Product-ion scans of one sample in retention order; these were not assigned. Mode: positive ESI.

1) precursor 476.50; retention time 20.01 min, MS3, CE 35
146.977;7%, 260.261;9%, 298.248;17%, 346.429;12%, 382.816;8%, 388.815;12%, 391.729;4%, 393.542;3%, 395.166;4%, 397.670;13%, 398.516;5%, 402.844;16%, 411.856;11%, 426.514;4%, 444.480;4%, 449.599;4%, 453.087;12%, 453.845;4%, 458.152;19%, 458.943;12%, 467.203;100%, 467.930;28%

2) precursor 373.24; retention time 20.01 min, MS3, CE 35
198.396;5%, 226.087;100%, 244.125;3%, 259.142;7%, 276.006;13%, 355.264;15%, 356.277;62%

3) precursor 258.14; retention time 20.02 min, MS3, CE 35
82.931;13%, 129.086;63%, 212.064;99%, 222.121;6%, 240.221;100%

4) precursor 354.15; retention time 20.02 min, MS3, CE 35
179.369;4%, 197.173;24%, 207.278;10%, 225.044;100%, 252.972;4%, 326.157;15%

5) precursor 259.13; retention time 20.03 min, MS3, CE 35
213.055;6%, 222.981;7%, 241.088;100%

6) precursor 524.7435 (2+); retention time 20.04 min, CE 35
467.301;3%, 476.012;100%

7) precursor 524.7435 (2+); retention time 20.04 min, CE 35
467.306;3%, 476.041;100%, 476.931;5%

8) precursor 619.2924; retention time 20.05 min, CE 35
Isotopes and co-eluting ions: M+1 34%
470.297;18%, 488.183;100%

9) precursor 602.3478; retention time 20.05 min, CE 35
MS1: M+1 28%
226.057;16%, 244.089;60%, 297.314;14%, 325.232;25%, 343.268;31%, 357.170;31%, 375.169;40%, 411.334;18%, 426.359;21%, 435.317;16%, 436.273;21%, 453.402;48%, 454.409;41%, 456.217;16%, 471.387;78%, 474.285;30%, 489.298;31%, 556.486;19%, 566.388;16%, 567.475;25%, 584.351;85%, 585.513;100%

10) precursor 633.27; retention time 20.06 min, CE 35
243.164;14%, 260.301;10%, 356.120;10%, 374.064;19%, 423.289;20%, 441.101;22%, 451.131;27%, 459.398;11%, 469.197;90%, 487.144;100%, 597.335;17%, 614.801;13%, 615.430;52%

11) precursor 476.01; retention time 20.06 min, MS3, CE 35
146.959;5%, 260.187;9%, 298.159;16%, 318.475;4%, 327.319;5%, 346.391;8%, 382.711;8%, 388.861;11%, 391.878;3%, 397.218;9%, 398.206;10%, 402.129;4%, 402.862;12%, 403.614;5%, 411.716;5%, 412.354;4%, 444.423;6%, 453.135;14%, 458.282;20%, 458.904;5%, 467.215;100%, 467.980;16%

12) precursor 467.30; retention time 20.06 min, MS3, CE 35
252.154;61%, 281.197;14%, 297.753;12%, 332.183;25%, 372.489;53%, 380.180;31%, 383.943;8%, 388.702;100%, 397.167;30%, 398.483;19%, 403.503;35%, 444.649;72%, 453.604;55%, 457.804;40%, 458.551;44%

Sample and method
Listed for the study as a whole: food metagenome, blank sample
Mass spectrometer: LTQ-FT (Thermo Fisher Scientific)
Sample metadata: organism: food metagenome; food: Cheeses (processed)
Data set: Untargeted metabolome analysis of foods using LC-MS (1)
